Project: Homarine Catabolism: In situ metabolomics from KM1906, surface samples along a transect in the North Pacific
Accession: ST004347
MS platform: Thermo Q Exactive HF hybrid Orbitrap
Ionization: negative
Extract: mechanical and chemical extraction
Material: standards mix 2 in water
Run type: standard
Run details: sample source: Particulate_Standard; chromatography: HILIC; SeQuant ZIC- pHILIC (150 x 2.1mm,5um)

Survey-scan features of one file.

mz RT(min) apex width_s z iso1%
116.927 0.09 3.8e6 5 - -
85.028 0.09 2.1e6 4 - -
72.992 0.09 7.6e5 4 - -
61.987 0.11 1.8e7 9 - -
85.998 0.11 1.3e7 7 - -
66.009 0.11 3.7e6 7 - -
76.969 0.11 2.6e6 128 - -
80.964 0.11 1.4e6 9 - -
172.957 0.11 7.9e5 3 - -
235.953 0.11 7.9e5 5 - -
146.965 0.12 7.8e5 6 - -
107.035 0.17 5.3e5 7 - -
83.024 0.20 8.3e5 4 - -
214.081 0.27 5.3e5 13 - -
96.976 0.45 4.8e5 7 - -
95.979 0.46 7.8e5 5 - -
137.939 0.48 1.1e6 34 - -
95.979 0.52 7.3e5 7 - -
106.040 0.57 3.8e6 4 1 5
107.035 0.57 6.3e5 4 - -
109.040 0.57 6.2e5 4 - -
91.029 0.57 4.8e5 4 - -
82.040 0.57 4.6e5 4 - -
96.976 0.59 4.9e5 10 - -
96.976 0.68 4.5e5 4 - -
96.976 0.76 5.4e5 11 - -
137.939 0.81 1.1e6 15 1 5
106.040 0.96 2.1e6 3 - -
83.024 0.96 9.8e5 5 - -
96.976 0.96 5.0e5 6 - -
109.040 0.96 4.6e5 6 - -
210.059 0.98 6.4e5 18 - -
80.964 0.99 9.9e5 114 - -
61.987 1.05 3.3e6 7 - -
135.944 1.05 2.8e6 287 - -
95.979 1.05 7.9e5 31 - -
96.976 1.05 5.5e5 8 - -
116.927 1.10 9.9e5 7 - -
61.987 1.16 3.2e6 10 - -
116.927 1.16 1.0e6 13 - -
137.939 1.22 1.1e6 32 - -
96.976 1.32 5.8e5 5 - -
106.040 1.33 1.5e6 4 - -
214.081 1.33 4.8e5 26 1 14
95.979 1.35 8.1e5 27 - -
96.976 1.38 5.2e5 4 - -
298.943 1.40 4.6e6 7 1 4
116.927 1.40 8.5e5 12 - -
61.987 1.46 3.2e6 9 - -
144.964 1.46 7.1e5 7 - -
137.939 1.49 1.0e6 7 - -
333.192 1.54 7.4e5 8 1 16
96.976 1.54 5.3e5 11 - -
416.177 1.54 5.1e5 13 1 34
106.040 1.55 1.4e6 4 - -
106.040 1.63 3.3e6 4 - -
61.987 1.63 3.1e6 7 - -
157.122 1.63 6.8e5 16 - -
107.035 1.63 6.7e5 7 - -
132.056 1.63 5.0e5 6 - -
116.927 1.65 8.1e5 7 - -
96.976 1.65 5.2e5 5 - -
399.084 1.66 4.8e5 10 1 22
287.119 1.68 3.4e6 11 1 23
61.987 1.68 3.1e6 6 - -
247.119 1.69 8.0e5 7 1 15
91.018 1.69 6.4e5 4 - -
231.087 1.71 9.8e5 5 1 11
188.071 1.71 5.8e5 8 - -
135.008 1.74 1.8e7 8 1 7
181.050 1.74 1.4e7 8 1 10
106.040 1.74 2.0e6 6 - -
91.018 1.74 1.2e6 6 1 7
95.979 1.74 8.1e5 26 - -
273.104 1.75 9.5e5 12 1 22
83.024 1.75 9.3e5 6 - -
153.018 1.75 5.2e5 7 - -
103.039 1.77 6.9e5 7 - -
61.987 1.79 3.0e6 5 - -
233.103 1.82 4.9e5 6 - -
289.098 1.83 1.5e6 13 1 20
107.049 1.85 5.5e6 6 1 8
215.092 1.85 4.9e5 6 - -
201.113 1.85 4.7e5 7 - -
99.008 1.86 6.5e5 19 - -
217.071 1.86 5.1e5 5 - -
112.984 1.88 7.8e5 5 - -
163.076 1.89 2.5e6 8 1 11
200.962 1.89 1.6e6 5 - -
202.959 1.89 5.7e5 5 - -
61.987 1.91 2.9e6 7 - -
137.939 1.94 1.1e6 19 - -
175.097 1.95 9.3e5 5 1 11
116.927 1.95 7.5e5 7 - -
270.026 1.98 1.1e7 7 1 10
137.023 1.98 5.7e6 5 1 7
93.033 1.98 2.6e6 5 1 8
140.967 1.98 1.5e6 7 - -
101.023 1.98 1.3e6 11 1 5
443.992 1.98 8.6e5 7 1 26
96.976 1.98 5.7e5 25 - -
191.071 1.98 5.2e5 6 1 17
144.044 2.00 1.2e7 7 1 10
106.040 2.00 1.5e6 7 1 4
73.028 2.03 9.9e5 9 - -
171.011 2.05 1.1e6 6 - -
331.109 2.06 7.6e5 10 1 24
61.987 2.08 3.0e6 9 - -
201.076 2.09 5.6e5 6 - -
145.086 2.11 2.4e6 6 1 9
96.976 2.11 4.7e5 4 - -
206.082 2.12 5.2e5 6 1 14
135.044 2.14 1.3e6 4 1 12
161.081 2.17 1.5e7 6 1 8
363.099 2.17 7.6e5 9 1 29
61.987 2.18 3.1e6 9 - -
106.040 2.18 3.1e6 4 - -
107.035 2.18 6.3e5 3 - -
217.071 2.18 5.5e5 6 - -
96.976 2.18 5.3e5 10 - -
132.056 2.18 5.2e5 7 - -
99.008 2.20 4.7e7 5 1 4
145.050 2.20 3.1e7 5 1 7
95.979 2.20 7.4e5 15 - -
131.070 2.23 3.9e7 4 1 7
101.023 2.23 2.1e7 5 1 4
103.039 2.23 1.5e7 4 1 4
101.060 2.23 7.0e6 4 - -
85.028 2.23 3.5e6 5 - -
322.039 2.23 2.9e6 4 1 17
189.076 2.23 1.5e6 4 - -
237.124 2.23 8.4e5 12 1 13
269.067 2.23 5.6e5 9 - -
147.065 2.24 3.8e7 4 1 7
121.028 2.24 5.4e6 4 1 8
187.060 2.24 2.7e6 4 - -
83.013 2.24 1.1e6 4 - -
115.039 2.24 9.4e5 4 - -
171.065 2.24 6.3e5 4 - -
152.996 2.24 5.5e5 4 - -
204.124 2.26 1.6e7 6 1 10
267.120 2.27 4.7e5 7 - -
116.927 2.30 9.5e5 42 - -
154.946 2.30 4.9e5 14 - -
172.957 2.32 1.1e6 130 - -
95.979 2.33 7.7e5 9 - -
296.082 2.33 7.1e5 25 1 12
134.046 2.35 1.0e7 28 1 5
131.034 2.35 1.7e6 11 1 6
107.035 2.41 4.5e5 15 - -
114.935 2.41 4.4e5 23 - -
106.040 2.43 1.8e6 6 1 7
95.979 2.43 7.4e5 4 - -
61.987 2.44 2.8e6 7 - -
103.039 2.46 1.1e6 34 - -
75.008 2.46 5.5e5 129 - -
117.055 2.47 6.3e5 53 - -
123.011 2.52 2.4e7 29 1 3
296.977 2.52 1.5e6 31 - -
79.956 2.52 8.6e5 29 - -
374.955 2.56 7.2e5 31 1 15
124.014 2.61 7.3e5 21 - -
96.976 2.62 5.7e5 13 - -
153.981 2.62 4.6e5 24 - -
61.987 2.64 3.2e6 5 - -
87.044 2.64 7.4e5 36 - -
125.007 2.68 7.9e5 16 - -
125.034 2.74 5.4e5 4 - -
76.969 2.80 2.3e6 154 - -
131.034 2.85 8.9e5 18 - -
283.264 2.90 2.1e6 427 - -
116.927 2.90 6.7e5 14 - -
214.081 2.90 4.5e5 22 - -
125.034 2.91 3.5e6 21 - -
61.987 2.91 2.9e6 24 - -
95.979 2.91 8.8e5 29 - -
106.040 2.93 2.4e6 4 - -
83.024 2.93 9.4e5 4 - -
96.976 2.93 6.0e5 16 - -
109.040 2.93 5.3e5 4 - -
107.035 2.93 4.7e5 5 - -
314.934 3.00 9.1e5 21 - -
80.964 3.02 1.6e6 22 - -
137.939 3.03 1.0e6 25 - -
140.967 3.06 1.5e7 19 1 2
155.979 3.11 4.4e5 20 - -
87.044 3.14 8.5e5 27 - -
290.039 3.20 5.0e5 17 - -
61.987 3.23 3.1e6 15 - -
106.040 3.24 8.6e5 8 - -
149.065 3.29 6.3e5 26 - -
116.927 3.29 5.8e5 26 - -
148.062 3.33 1.0e7 27 - -
122.024 3.33 2.6e6 42 - -
96.976 3.33 5.7e5 7 - -
115.039 3.37 7.1e5 9 - -
137.939 3.46 1.1e6 53 - -
164.107 3.47 6.2e5 32 - -
116.927 3.47 6.0e5 6 - -
134.046 3.55 4.6e6 35 1 6
